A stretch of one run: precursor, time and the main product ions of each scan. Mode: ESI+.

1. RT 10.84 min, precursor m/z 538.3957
- strong (10-100%): 538.3966,453.7839,536.6136,299.3029
- weak (0-10%): 282.2780,535.4933,363.7864,313.2743,534.5598,88.1126,495.4572,155.1089,536.3315,258.2445,484.2628,495.2614,408.7860,210.1151

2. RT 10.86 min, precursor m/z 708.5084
- strong (10-100%): 551.3288,495.2642,607.3911,663.4567,664.4556,608.3914,705.4935,439.2057
- weak (0-10%): 706.5170,647.4175,383.1392,166.0977,102.1319,227.1780,479.2458,537.3854,69.0665,271.0713

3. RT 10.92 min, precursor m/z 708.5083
- strong (10-100%): 551.3312,607.3898,495.2662,663.4516,664.4543,496.2679,439.2039,609.3900
- weak (0-10%): 665.4579,666.4584,708.5103,383.1425,705.4993,648.4303,706.7159,591.3739,537.3904,610.4077

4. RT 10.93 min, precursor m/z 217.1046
- strong (10-100%): 217.1034,156.1726,157.1589,97.0995
- weak (0-10%): 215.1264,139.1446,133.9291,72.0832,109.0971,83.0872,177.0921,138.0583

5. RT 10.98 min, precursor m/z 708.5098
- strong (10-100%): 607.3902,551.3285,663.4532,495.2669,608.3945,664.4550,552.3317,496.2698,439.2045
- weak (0-10%): 665.4600,440.2079,708.5079,666.4599,383.1413

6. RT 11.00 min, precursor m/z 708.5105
- strong (10-100%): 551.3290,607.3916,495.2664,663.4539,608.3936,664.4567,552.3326,496.2687,439.2037,665.4587
- weak (0-10%): 609.3967,553.3352,497.2705,708.5098,383.1405,610.3968

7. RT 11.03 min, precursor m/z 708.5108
- strong (10-100%): 495.2668,551.3291,607.3918,663.4537,664.4569,552.3318,608.3952,496.2696,439.2041
- weak (0-10%): 665.4600,609.3953,440.2077,497.2739,383.1436

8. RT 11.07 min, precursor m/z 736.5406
- strong (10-100%): 74.0950,551.3280,607.3878
- weak (0-10%): 495.2670,692.9072,685.4334,699.4501,663.4531,686.4501,736.5496,733.5323,535.2942,419.2509,139.0607,609.9604,311.1534,337.3000,391.3100

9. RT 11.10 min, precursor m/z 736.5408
- strong (10-100%): 74.0950,551.3288,733.5395,685.4356,495.2637,607.3953
- weak (0-10%): 663.4606,648.4193,699.4433,439.1959,235.1258,664.4527,255.1170,131.1044,282.2723,208.1629,674.7082,391.2915

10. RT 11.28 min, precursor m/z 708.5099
- strong (10-100%): 495.2672,551.3286,607.3906,663.4529,496.2693,552.3301,608.3931,664.4547,439.2033
- weak (0-10%): 497.2696,665.4637,383.1373

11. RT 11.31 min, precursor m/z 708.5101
- strong (10-100%): 495.2654,551.3274,607.3907,663.4512,608.3955,439.2061
- weak (0-10%): 665.4614,440.2102,383.1394,705.5012,708.5187,648.4257

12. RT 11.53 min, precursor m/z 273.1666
- strong (10-100%): 273.1659
- weak (0-10%): 230.1394,271.1509,80.9474,69.0680,254.2444,171.0692,100.0749,270.2107,232.0599,203.0666,135.0013,215.9987,185.9910,194.1902,212.1407,227.1851,213.2201

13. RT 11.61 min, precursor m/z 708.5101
- strong (10-100%): 551.3262,495.2678,663.4508,607.3944,439.2010,708.5084,706.7234
- weak (0-10%): 665.4468,133.0806,503.3150,116.1091,335.2619,629.1481,603.7675,705.5186,247.2039,389.2606,207.1745

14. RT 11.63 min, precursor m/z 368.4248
- strong (10-100%): 368.4259,185.0414,294.0523
- weak (0-10%): 324.3278,262.0800,261.0721,95.0846,217.0157,152.0598,140.0644,164.0694,246.0426,253.1451,268.2628,71.0867,102.1254,326.3604,121.0630

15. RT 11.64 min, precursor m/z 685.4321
- strong (10-100%): 685.4364,552.3298
- weak (0-10%): 496.2630,609.4000,133.0871,683.6690,682.6044,341.0165,383.1877,637.3015,88.1085,167.0671,79.0537,471.2538,681.8011,254.0424,213.0891,317.1805

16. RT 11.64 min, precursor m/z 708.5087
- strong (10-100%): 607.3899,663.4501,551.3295,495.2637,705.3938
- weak (0-10%): 177.1116,440.2073,665.4590,498.2683,705.4977,125.1306,223.0920,706.5276,311.2954,340.3600,258.2374,672.9514,282.2704

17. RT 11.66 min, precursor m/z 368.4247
- strong (10-100%): 368.4244,294.0521,185.0415
- weak (0-10%): 262.0789,324.3242,217.0105,325.3622,216.0048,70.0712,163.0686,121.0653,111.1159,229.1062,83.0858,172.1183,89.0582,139.1129,283.2178

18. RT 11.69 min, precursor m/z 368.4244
- strong (10-100%): 368.4245,294.0521,185.0411
- weak (0-10%): 324.3257,261.0744,184.0326,217.0122,123.1155,121.0674,366.3705,80.9446,152.0620,147.1121,168.0941,95.0831,284.2624,293.1719,279.2841

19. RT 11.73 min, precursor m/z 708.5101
- strong (10-100%): 607.3879,663.4537,551.3264,495.2702,439.2054,705.3735
- weak (0-10%): 706.5099,183.2126,116.1089,529.4930,105.0721,133.0840,353.3146,102.1256,419.9450,655.4131,659.6038,270.1576

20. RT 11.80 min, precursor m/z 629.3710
- strong (10-100%): 629.3723,626.6492
- weak (0-10%): 309.1607,496.2719,552.3345,627.6160,95.0493,215.1414,404.2640,439.3651,608.3757,245.0928,177.1611,194.1050,379.3891,551.3284,138.9070,283.9920

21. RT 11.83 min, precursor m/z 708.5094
- strong (10-100%): 551.3268,607.3924,495.2659,663.4549,608.3996,706.3918,705.5333,439.2035,706.5165
- weak (0-10%): 240.2347,97.1030,133.0876,642.9168,361.1875,195.0951,102.1271,121.0146,184.0811

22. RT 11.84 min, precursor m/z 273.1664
- strong (10-100%): 273.1666,270.3174,230.1389,271.1541
- weak (0-10%): 213.2259,100.0744,173.9864,254.2509,88.0746,151.1239,109.1021,117.0659,125.0584,232.1340,256.2556,193.9755,217.1968,269.2114

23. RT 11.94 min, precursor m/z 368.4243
- strong (10-100%): 368.4257,294.0535,185.0419,324.3263
- weak (0-10%): 262.0793,217.0141,295.0513,325.3264,111.1173,230.1086,86.0578,283.2657,95.0875,141.0130,229.0179,365.1741,71.0827,168.9708

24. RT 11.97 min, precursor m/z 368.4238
- strong (10-100%): 368.4246,185.0408,294.0534,324.3233
- weak (0-10%): 261.0738,217.0117,365.1302,60.0798,283.2602,229.1014,123.0795,141.0692,109.0989,152.0695,147.1042,97.0985,266.9944,167.1445

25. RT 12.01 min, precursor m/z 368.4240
- strong (10-100%): 368.4235,294.0538,185.0416,324.3261
- weak (0-10%): 262.0817,217.0103,186.0454,366.3681,81.0699,260.0699,296.0480,268.2671,151.9861,283.2675,197.0737,257.1554,163.0765,307.1430

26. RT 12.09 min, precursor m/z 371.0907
- strong (10-100%): 368.4244,294.0541,371.0931,185.0415,324.3239,369.4285,262.0822
- weak (0-10%): 71.0839,310.3077,217.0099,97.1014,264.0945,283.2684

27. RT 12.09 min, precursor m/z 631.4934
- strong (10-100%): 474.3127,530.3751,629.3734,586.4368,587.4389,418.2504
- weak (0-10%): 588.4481,362.1890,363.1860,133.0851,628.4137

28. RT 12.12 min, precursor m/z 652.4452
- strong (10-100%): 537.3129,607.3903,608.4153,538.3167,467.2360,609.4232
- weak (0-10%): 397.1528,610.4211,327.0771,650.6636

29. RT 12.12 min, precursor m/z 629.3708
- strong (10-100%): 629.3740,474.3125,530.3756,586.4385,475.3162,587.4397
- weak (0-10%): 418.2473,538.3156,468.2399,324.2092,469.2437,608.3988,133.0854,362.1860,627.6667,609.4128,626.6296,88.1101

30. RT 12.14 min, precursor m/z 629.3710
- strong (10-100%): 629.3711,474.3142,530.3740,586.4379
- weak (0-10%): 587.4386,531.3806,418.2521,538.3132,468.2354,476.3185,609.3996,540.3276,73.0471,353.2008,626.5457,627.5574,109.8633,99.1160

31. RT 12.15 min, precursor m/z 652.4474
- strong (10-100%): 537.3118,607.3907,538.3154,467.2331,608.4106,397.1565,468.2396
- weak (0-10%): 539.3196,327.0754,650.6531

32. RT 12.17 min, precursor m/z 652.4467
- strong (10-100%): 537.3122,607.3920,467.2352,608.4061,397.1560
- weak (0-10%): 609.4064,327.0774,469.2469,649.4416,321.1287,650.4279,282.2809,610.4062,540.3167,495.2545,648.4105

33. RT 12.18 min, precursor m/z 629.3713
- strong (10-100%): 629.3721,474.3126,530.3750,538.3163
- weak (0-10%): 586.4359,531.3794,587.4319,626.6583,468.2401,418.2553,585.5274,324.2055,397.1476,608.4006,398.1519,356.0712,85.1024,627.5442

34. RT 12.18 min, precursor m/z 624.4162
- strong (10-100%): 622.0282,537.3123
- weak (0-10%): 540.0032,467.2346,538.3130,607.3896,477.9886,558.0153,475.9941,455.9883,397.1565

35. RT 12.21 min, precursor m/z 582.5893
- strong (10-100%): 282.2793,299.3065,537.5349,283.2831
- weak (0-10%): 538.5424,579.6635,578.6600,474.3139,467.2263,133.0841,580.6644,418.2603,313.1750,489.3384,322.9656,266.2595,540.3249,327.3337

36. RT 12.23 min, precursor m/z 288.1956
- strong (10-100%): 288.1972,175.0631,186.0536,188.0695,286.1794
- weak (0-10%): 284.3309,202.0880,147.0677,145.1003,133.0515,200.0694,93.0570,123.1193,216.1051,104.9913,163.0585,159.0674,232.8696

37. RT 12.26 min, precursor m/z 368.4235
- strong (10-100%): 368.4250,294.0531,185.0407,324.3257,262.0782
- weak (0-10%): 184.0331,296.0542,102.0903,217.0113,88.0768,283.2560,268.2657,159.1560,152.0735,190.1119,247.1322,116.1055,123.0806

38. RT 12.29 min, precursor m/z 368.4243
- strong (10-100%): 368.4243,294.0525,185.0410,262.0809,324.3241
- weak (0-10%): 268.2651,85.1026,97.1049,102.0909,217.0112,246.0497,109.1002,325.3343,60.0756,209.1237,165.0832,282.2848,254.0898

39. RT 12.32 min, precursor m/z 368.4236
- strong (10-100%): 368.4251,294.0527,185.0406
- weak (0-10%): 324.3269,262.0780,217.0123,261.0748,97.1006,268.2696,137.0592,171.0248,306.2432,144.1390,193.2064,80.0208,115.0935,160.0913,229.0085

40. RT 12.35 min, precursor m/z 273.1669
- strong (10-100%): 273.1668,271.1533
- weak (0-10%): 135.0005,256.2636,230.1361,254.2467,212.2380,194.1573,181.0848,80.9478,270.1717,270.3125,199.1330,60.0424,88.1159,165.0930,233.1075,215.2267

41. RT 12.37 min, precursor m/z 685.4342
- strong (10-100%): 685.4385,552.3307,608.3925
- weak (0-10%): 282.0511,683.6205,440.2017,609.4189,682.5444,496.2591,147.0624,463.7593,397.2305,121.0129,664.3758,188.1033,681.8917,106.0719,451.2536

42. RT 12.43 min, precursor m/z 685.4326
- strong (10-100%): 685.4349
- weak (0-10%): 133.0836,105.0688,683.4501,552.3348,360.7264,147.0649,608.3939,313.2202,440.2083,681.5585,496.2672,629.3766,571.3060,498.2756,173.1069,221.1374,668.4745

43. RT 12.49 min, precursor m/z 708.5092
- strong (10-100%): 551.3292,495.2665,607.3904,663.4557,439.2047
- weak (0-10%): 706.1301,166.0878,705.1479,218.9180,706.4752,609.3814,705.5060,101.0577,415.2769,622.3323,398.2756,433.2325,215.1481

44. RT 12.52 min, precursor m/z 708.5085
- strong (10-100%): 495.2653,551.3288,607.3925,663.4536,608.3931,552.3301,439.2033,440.2048
- weak (0-10%): 96.9219,216.9229,705.5066,383.1537,208.8919,116.1123,283.2620,363.1707,704.6635,181.0837

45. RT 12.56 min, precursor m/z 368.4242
- strong (10-100%): 368.4236,294.0539,185.0409,324.3263
- weak (0-10%): 262.0791,325.3277,184.0329,283.2623,217.0090,203.0540,310.3121,152.0581,365.1073,71.0841,268.2664,85.1008,138.9040,160.1249

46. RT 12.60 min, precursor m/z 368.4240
- strong (10-100%): 368.4248,294.0536,324.3248,185.0418
- weak (0-10%): 203.0521,184.0368,261.0746,186.0464,268.2602,217.0170,82.9424,86.0936,69.0719,121.0716,365.1082,145.0705,152.0621,314.1797

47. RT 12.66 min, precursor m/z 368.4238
- strong (10-100%): 368.4238,324.3261,294.0529,185.0416,325.3301
- weak (0-10%): 217.0113,186.0446,282.2819,203.0517,268.2616,117.9191,326.3336,365.1021,126.0566,60.0804,71.0843,250.8632,98.0591

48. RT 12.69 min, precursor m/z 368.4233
- strong (10-100%): 368.4247,324.3251,294.0525
- weak (0-10%): 185.0372,114.9533,217.0143,186.0478,262.0808,268.2577,71.0855,95.0842,179.0746,150.0922,239.9419,243.8958,324.1798,83.0842,208.8859

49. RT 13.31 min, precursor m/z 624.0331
- strong (10-100%): 622.0294,540.0046
- weak (0-10%): 477.9900,558.0159,393.9695,624.0336,455.9843,475.9914

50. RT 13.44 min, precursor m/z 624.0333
- strong (10-100%): 622.0286,540.0035
- weak (0-10%): 477.9872,475.9915,558.0147,624.0331,455.9848

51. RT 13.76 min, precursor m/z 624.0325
- strong (10-100%): 622.0292,540.0045
- weak (0-10%): 558.0154,477.9881,624.0333,475.9911,393.9691,455.9866

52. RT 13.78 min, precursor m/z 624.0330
- strong (10-100%): 622.0288,540.0053
- weak (0-10%): 477.9893,558.0154,455.9861,475.9925,393.9684

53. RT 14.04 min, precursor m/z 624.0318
- strong (10-100%): 622.0291,540.0052
- weak (0-10%): 477.9901,558.0163,393.9703,624.0341,455.9869

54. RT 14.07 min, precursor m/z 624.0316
- strong (10-100%): 622.0299,540.0052
- weak (0-10%): 477.9893,558.0148,624.0339,455.9857,475.9923

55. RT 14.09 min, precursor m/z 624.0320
- strong (10-100%): 622.0290,540.0044
- weak (0-10%): 477.9878,558.0159,475.9937,393.9698

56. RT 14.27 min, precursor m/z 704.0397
- strong (10-100%): 644.0081,645.0064,511.0495
- weak (0-10%): 318.8391,430.7844,563.1025,665.3112,488.9116,503.7426,569.8011,619.1578,437.0737,148.0698,587.4702,692.9682,645.9275

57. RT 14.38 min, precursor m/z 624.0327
- strong (10-100%): 622.0286,540.0055
- weak (0-10%): 477.9875,558.0146,624.0328

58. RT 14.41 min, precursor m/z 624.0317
- strong (10-100%): 622.0288,540.0058
- weak (0-10%): 558.0145,477.9870,393.9695,455.9854,475.9927

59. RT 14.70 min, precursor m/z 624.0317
- strong (10-100%): 622.0289,540.0051
- weak (0-10%): 477.9871,558.0163,455.9873,393.9688,475.9919

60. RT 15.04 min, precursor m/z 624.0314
- strong (10-100%): 622.0286,540.0046
- weak (0-10%): 477.9886,558.0169,475.9924,393.9691,624.0321

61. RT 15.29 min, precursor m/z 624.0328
- strong (10-100%): 622.0291,540.0046
- weak (0-10%): 477.9901,558.0145,393.9709,475.9902,624.0318,455.9851,413.9740

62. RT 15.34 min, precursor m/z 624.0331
- strong (10-100%): 622.0283,540.0051
- weak (0-10%): 477.9887,558.0148,475.9925

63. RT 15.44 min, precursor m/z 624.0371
- strong (10-100%): 622.0286,540.0052
- weak (0-10%): 558.0153,477.9901,624.0343,455.9850,475.9914,393.9708

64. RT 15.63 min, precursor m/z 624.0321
- strong (10-100%): 622.0288,540.0048
- weak (0-10%): 477.9885,558.0141,475.9910

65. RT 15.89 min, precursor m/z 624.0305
- strong (10-100%): 622.0295,540.0049
- weak (0-10%): 558.0161,477.9879,455.9852,393.9696,475.9924

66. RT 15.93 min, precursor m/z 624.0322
- strong (10-100%): 622.0291,540.0056
- weak (0-10%): 477.9890,393.9699,558.0146,475.9915,455.9857,415.9739

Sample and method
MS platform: impact
Time: 72 h
Run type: medium control
Medium: SCFM1
Data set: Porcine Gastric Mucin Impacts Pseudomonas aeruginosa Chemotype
